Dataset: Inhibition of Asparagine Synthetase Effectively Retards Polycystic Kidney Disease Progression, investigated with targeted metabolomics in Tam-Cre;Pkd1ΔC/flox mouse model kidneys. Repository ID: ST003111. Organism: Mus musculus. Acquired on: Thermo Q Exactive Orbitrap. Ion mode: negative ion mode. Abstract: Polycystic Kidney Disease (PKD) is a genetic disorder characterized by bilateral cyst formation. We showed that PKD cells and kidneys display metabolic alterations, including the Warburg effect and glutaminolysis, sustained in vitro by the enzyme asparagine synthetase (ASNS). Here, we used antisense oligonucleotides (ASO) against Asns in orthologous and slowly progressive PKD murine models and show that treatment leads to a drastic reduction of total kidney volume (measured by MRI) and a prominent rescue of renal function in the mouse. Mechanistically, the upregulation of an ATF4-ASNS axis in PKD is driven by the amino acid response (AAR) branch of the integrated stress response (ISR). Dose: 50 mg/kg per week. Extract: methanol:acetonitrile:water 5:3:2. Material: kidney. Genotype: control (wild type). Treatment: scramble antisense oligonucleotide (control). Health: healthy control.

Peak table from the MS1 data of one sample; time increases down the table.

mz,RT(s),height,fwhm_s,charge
68.014,278,3.4e5,2,-
75.009,278,3.2e5,12,-
97.041,278,2.3e5,5,-
89.024,278,1.9e5,6,-
99.020,278,1.7e5,16,-
109.041,278,2.0e5,6,-
113.036,278,1.7e5,3,-
115.040,278,1.0e5,19,-
107.025,278,6.1e4,5,-
78.919,279,4.2e5,2,-
117.929,279,3.1e5,2,-
94.981,279,3.0e5,2,-
115.051,279,3.3e5,3,-
99.020,279,1.6e5,2,-
132.923,279,1.4e5,2,-
114.934,279,1.4e5,2,-
126.965,280,4.6e5,1,-
80.917,280,4.3e5,3,-
117.929,280,2.9e5,2,-
121.030,280,8.9e4,3,-
68.014,280,3.0e5,2,-
86.025,281,2.0e5,4,-
89.024,281,1.8e5,1,-
126.965,281,4.8e5,2,-
132.923,281,1.5e5,2,-
98.025,282,3.0e5,2,-
85.004,282,1.4e5,16,-
114.934,282,1.3e5,2,-
89.024,282,1.7e5,3,-
115.051,282,3.0e5,1,-
80.917,282,4.1e5,2,-
74.025,282,3.2e5,2,-
121.030,282,8.9e4,2,-
114.934,283,1.3e5,1,-
117.929,283,2.9e5,2,-
132.923,284,1.4e5,2,-
75.009,284,3.2e5,2,-
99.020,284,1.6e5,4,-
95.025,284,9.3e4,3,-
98.025,284,3.1e5,3,-
114.934,284,1.3e5,1,-
121.030,284,8.7e4,3,-
115.051,285,3.2e5,3,-
99.020,285,1.6e5,3,-
109.041,285,1.5e5,3,-
89.024,285,1.8e5,2,-
103.004,285,1.1e5,22,-
113.036,286,1.7e5,13,1
80.917,286,4.3e5,3,-
115.051,286,3.3e5,2,-
85.004,286,1.4e5,5,-
114.934,286,1.3e5,2,-
74.025,287,3.2e5,2,-
98.025,288,3.4e5,4,-
86.025,288,2.0e5,6,-
132.923,288,1.5e5,3,-
69.009,288,1.2e5,2,-
103.004,288,1.0e5,3,-
74.025,288,3.3e5,3,-
75.009,288,3.2e5,2,-
117.929,288,2.8e5,3,-
97.041,288,2.1e5,3,-
109.041,288,1.6e5,3,-
115.051,288,3.6e5,3,-
121.030,288,9.2e4,2,-
99.020,288,1.5e5,2,-
85.004,288,1.4e5,1,-
141.017,289,5.6e5,1,-
80.917,289,4.3e5,2,-
93.021,289,1.1e5,24,-
121.030,289,9.2e4,1,-
114.934,289,1.3e5,3,-
89.024,290,1.6e5,2,-
109.041,290,1.5e5,2,-
141.017,290,5.4e5,1,-
75.009,290,3.6e5,1,1
68.014,290,3.0e5,10,-
97.041,290,2.0e5,2,-
126.965,290,4.8e5,5,-
106.041,290,1.2e5,3,-
121.030,291,9.2e4,3,-
141.017,291,6.0e5,4,-
132.923,291,1.5e5,1,-
98.025,291,3.1e5,3,-
155.002,291,2.1e5,6,-
85.004,291,1.5e5,2,-
103.004,291,1.1e5,2,-
80.917,292,4.3e5,4,-
74.025,292,3.4e5,2,-
115.051,292,3.2e5,3,-
75.009,293,3.3e5,2,-
99.020,293,1.6e5,4,-
69.009,293,1.3e5,8,-
115.040,293,9.9e4,9,-
117.929,294,2.7e5,2,-
127.001,294,2.3e5,7,-
103.004,294,1.2e5,2,-
121.030,294,9.1e4,2,-
98.025,294,3.2e5,2,-
86.025,294,2.1e5,6,1
85.004,294,1.6e5,2,-
141.017,295,5.7e5,2,-
115.051,295,3.3e5,2,-
126.965,295,4.7e5,1,-
97.041,295,2.1e5,4,-
103.004,295,1.1e5,1,-
121.030,296,8.7e4,1,-
120.032,296,1.4e5,8,1
93.021,297,1.1e5,4,-
126.965,297,4.8e5,5,-
121.030,297,8.8e4,1,-
69.009,298,1.3e5,3,-
201.026,298,1.1e5,17,-
93.021,298,9.5e4,2,-
121.030,298,9.2e4,1,-
97.041,299,2.0e5,1,-
109.041,299,1.4e5,6,-
121.030,299,8.8e4,2,-
115.051,299,3.3e5,5,-
